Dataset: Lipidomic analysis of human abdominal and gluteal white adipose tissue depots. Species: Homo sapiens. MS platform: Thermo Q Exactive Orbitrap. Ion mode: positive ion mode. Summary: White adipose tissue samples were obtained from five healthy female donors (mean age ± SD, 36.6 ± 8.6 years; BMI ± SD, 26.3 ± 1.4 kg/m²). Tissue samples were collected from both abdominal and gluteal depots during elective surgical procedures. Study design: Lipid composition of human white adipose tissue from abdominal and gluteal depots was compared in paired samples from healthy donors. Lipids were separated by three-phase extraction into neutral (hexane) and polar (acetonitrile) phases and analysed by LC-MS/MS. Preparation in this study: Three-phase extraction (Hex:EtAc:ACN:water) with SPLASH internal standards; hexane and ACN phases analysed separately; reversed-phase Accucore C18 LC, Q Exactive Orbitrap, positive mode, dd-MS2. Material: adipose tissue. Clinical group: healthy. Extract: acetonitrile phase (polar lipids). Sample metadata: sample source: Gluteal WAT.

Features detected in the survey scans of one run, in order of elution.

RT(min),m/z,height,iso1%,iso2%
29.96,358.2012,5.0e4,-,-
30.01,370.1292,1.8e5,-,-
30.01,601.4724,6.7e4,-,-
30.01,307.1904,6.1e4,-,-
30.05,538.8008,1.2e5,-,-
30.05,325.2375,5.6e4,-,-
30.05,532.3858,5.5e4,-,-
30.05,300.2175,4.8e4,-,-
30.05,430.2660,4.8e4,-,-
30.14,767.7852,8.3e4,-,-
30.14,353.2306,6.6e4,-,-
30.14,905.7593,6.0e4,-,-
30.18,284.2954,3.9e5,-,-
30.18,325.2725,4.7e4,-,-
30.23,469.3941,1.1e5,-,-
30.23,324.2174,4.8e4,-,-
30.27,314.1474,2.3e5,-,-
30.27,728.5172,5.0e4,-,-
30.27,312.2533,5.0e4,-,-
30.32,308.2802,1.0e5,-,-
30.32,282.2798,7.4e4,-,-
30.32,333.3352,7.3e4,-,-
30.32,270.3162,5.7e4,-,-
30.40,385.2356,1.4e5,-,-
30.40,265.2169,1.1e5,-,-
30.40,303.2900,5.9e4,-,-
30.45,267.1961,5.0e5,-,-
30.45,412.8541,3.3e5,-,-
30.45,328.0121,1.3e5,-,-
30.45,404.3016,8.9e4,-,-
30.45,619.3533,8.3e4,-,-
30.45,742.7632,7.7e4,-,-
30.45,371.8854,6.8e4,-,-
30.45,261.1491,6.6e4,-,-
30.45,255.1961,6.3e4,-,-
30.45,833.2426,5.9e4,-,-
30.45,413.2386,5.8e4,-,-
30.45,325.2930,5.6e4,-,-
30.45,353.9015,4.9e4,-,-
30.45,414.8508,4.8e4,-,-
30.49,654.5688,7.3e4,-,-
30.49,544.8927,6.1e4,-,-
30.49,679.3680,5.6e4,-,-
30.49,531.4095,5.2e4,-,-
30.54,269.2481,1.1e5,-,-
30.54,363.3112,9.5e4,-,-
30.54,270.2148,6.5e4,-,-
30.54,476.3302,5.6e4,-,-
30.54,684.6146,5.1e4,-,-
30.58,289.1782,8.0e4,-,-
30.58,416.3547,7.9e4,-,-
30.58,432.3329,7.8e4,-,-
30.58,357.2043,6.1e4,-,-
30.58,769.7827,5.8e4,-,-
30.63,256.2641,1.7e5,-,-
30.63,643.8364,8.1e4,-,-
30.63,659.5146,6.3e4,-,-
30.63,879.7482,5.9e4,-,-
30.67,437.8762,3.1e5,-,-
30.67,849.7741,6.2e4,-,-
30.67,779.8118,5.9e4,-,-
30.71,287.2223,9.8e4,-,-
30.71,559.5184,7.2e4,-,-
30.71,504.3211,6.6e4,-,-
30.71,330.2644,6.4e4,-,-
30.71,344.2997,5.8e4,-,-
30.71,409.3731,5.5e4,-,-
30.71,699.5976,5.5e4,-,-
30.71,627.2375,5.4e4,-,-
30.76,628.4997,1.2e5,-,-
30.76,289.2743,1.1e5,-,-
30.80,493.1231,7.1e4,-,-
30.80,269.1368,6.4e4,-,-
30.80,313.1628,5.1e4,-,-
30.80,311.2952,5.0e4,-,-
30.85,402.3586,5.4e4,-,-
30.85,333.0000,5.0e4,-,-
30.89,336.2388,5.8e4,-,-
30.94,586.8718,6.2e4,-,-
30.94,558.5109,4.8e4,-,-
30.98,252.9978,1.9e5,-,-
30.98,429.2620,1.7e5,-,-
30.98,584.5260,8.0e4,-,-
31.03,252.1893,1.2e5,-,-
31.03,270.3162,6.3e4,-,-
31.03,550.4175,5.9e4,-,-
31.03,255.1960,5.3e4,-,-
31.03,382.9090,5.2e4,-,-
31.03,315.1787,5.0e4,-,-
31.07,267.1579,9.4e4,-,-
31.07,436.8591,5.6e4,-,-
31.12,1022.7448,8.4e4,-,-
31.12,846.4863,7.6e4,-,-
31.12,1024.7427,7.2e4,-,-
31.12,879.7476,6.5e4,-,-
31.12,261.1492,6.2e4,-,-
31.12,682.8904,6.0e4,-,-
31.12,359.8595,5.8e4,-,-
31.12,835.7723,5.8e4,-,-
31.12,774.2749,5.3e4,-,-
31.16,309.2047,2.2e5,-,-
31.16,356.3893,6.8e4,-,-
31.16,271.1158,6.7e4,-,-
31.16,481.2850,6.5e4,-,-
31.16,701.7946,5.7e4,-,-
31.21,330.0091,1.5e5,-,-
31.21,257.1000,9.5e4,-,-
31.21,829.8134,7.3e4,-,-
31.21,670.5638,6.2e4,-,-
31.21,537.3962,6.1e4,-,-
31.21,363.1720,5.8e4,-,-
31.21,779.8117,5.3e4,-,-
31.25,496.4221,2.8e5,-,-
31.25,420.9690,1.2e5,-,-
31.25,647.3848,1.2e5,-,-
31.25,888.7671,1.2e5,-,-
31.25,954.7571,1.2e5,-,-
31.25,698.5944,6.9e4,-,-
31.25,880.7636,6.6e4,-,-
31.25,613.5612,6.1e4,-,-
31.25,341.2325,6.1e4,-,-
31.25,991.8044,5.8e4,-,-
31.25,678.9034,5.8e4,-,-
31.25,362.2265,5.8e4,-,-
31.29,614.8199,3.4e5,-,-
31.29,273.1855,2.3e5,-,-
31.29,866.7811,1.8e5,-,-
31.29,586.5421,1.7e5,-,-
31.29,674.4125,1.5e5,-,-
31.29,865.7699,1.2e5,-,-
31.29,674.7757,1.1e5,-,-
31.29,711.8243,6.1e4,-,-
31.29,418.3498,5.9e4,-,-
31.34,349.0608,2.5e5,-,-
31.34,464.9125,8.8e4,-,-
31.34,554.4634,8.4e4,-,-
31.34,299.2223,8.2e4,-,-
31.34,299.1474,8.1e4,-,-
31.34,286.9078,7.5e4,-,-
31.34,903.7612,5.2e4,-,-
31.38,810.7521,8.8e4,-,-
31.38,808.7533,7.5e4,-,-
31.38,803.5444,6.0e4,-,-
31.43,391.1080,1.9e5,-,-
31.43,268.1995,9.3e4,-,-
31.43,470.3338,8.8e4,-,-
31.43,478.1794,8.2e4,-,-
31.43,679.3676,5.8e4,-,-
31.43,295.1527,5.4e4,-,-
31.47,430.2660,6.3e4,-,-
31.51,684.4907,7.1e4,-,-
31.51,298.2464,5.4e4,-,-
31.56,601.4722,7.0e4,-,-
31.56,267.1210,5.7e4,-,-
31.56,300.1143,5.3e4,-,-
31.60,631.8102,1.0e5,-,-
31.60,305.1730,6.8e4,-,-
31.60,263.1648,6.0e4,-,-
31.60,307.1902,6.0e4,-,-
31.60,251.1259,4.4e4,-,-
31.65,328.0821,2.5e5,-,-
31.65,336.3114,1.1e5,-,-
31.65,291.1949,7.8e4,-,-
31.65,701.2561,6.9e4,-,-
31.65,876.7389,6.2e4,-,-
31.65,269.1368,6.0e4,-,-
31.65,341.0943,5.7e4,-,-
31.65,559.5186,5.5e4,-,-
31.69,546.9159,7.5e4,-,-
31.69,654.8587,6.9e4,-,-
31.69,537.3958,5.8e4,-,-
31.74,478.8449,4.2e5,-,-
31.74,557.4464,9.0e4,-,-
31.74,672.5269,7.9e4,-,-
31.74,328.2486,7.2e4,-,-
31.74,359.8595,5.9e4,-,-
31.74,682.8903,5.8e4,-,-
31.78,377.3271,1.2e5,-,-
31.78,497.4255,9.0e4,-,-
31.78,627.2374,6.5e4,-,-
31.78,436.8592,6.3e4,-,-
31.78,464.8953,5.6e4,-,-
31.82,425.2159,3.2e5,-,-
31.82,881.7616,6.9e4,-,-
31.87,548.8295,2.6e5,-,-
31.87,394.3024,2.2e5,-,-
31.87,838.7507,1.4e5,-,-
31.87,699.7975,9.5e4,-,-
31.87,367.2465,6.1e4,-,-
31.91,284.9107,2.0e5,-,-
31.91,275.2587,1.6e5,-,-
31.91,259.1910,1.4e5,-,-
31.91,532.9002,6.9e4,-,-
31.96,490.8705,4.2e5,-,-
31.96,818.7825,1.9e5,-,-
31.96,284.9939,1.7e5,-,-
31.96,820.7795,1.3e5,-,-
31.96,325.2001,6.4e4,-,-
31.96,341.2327,5.8e4,-,-
32.00,410.8572,5.0e5,-,-
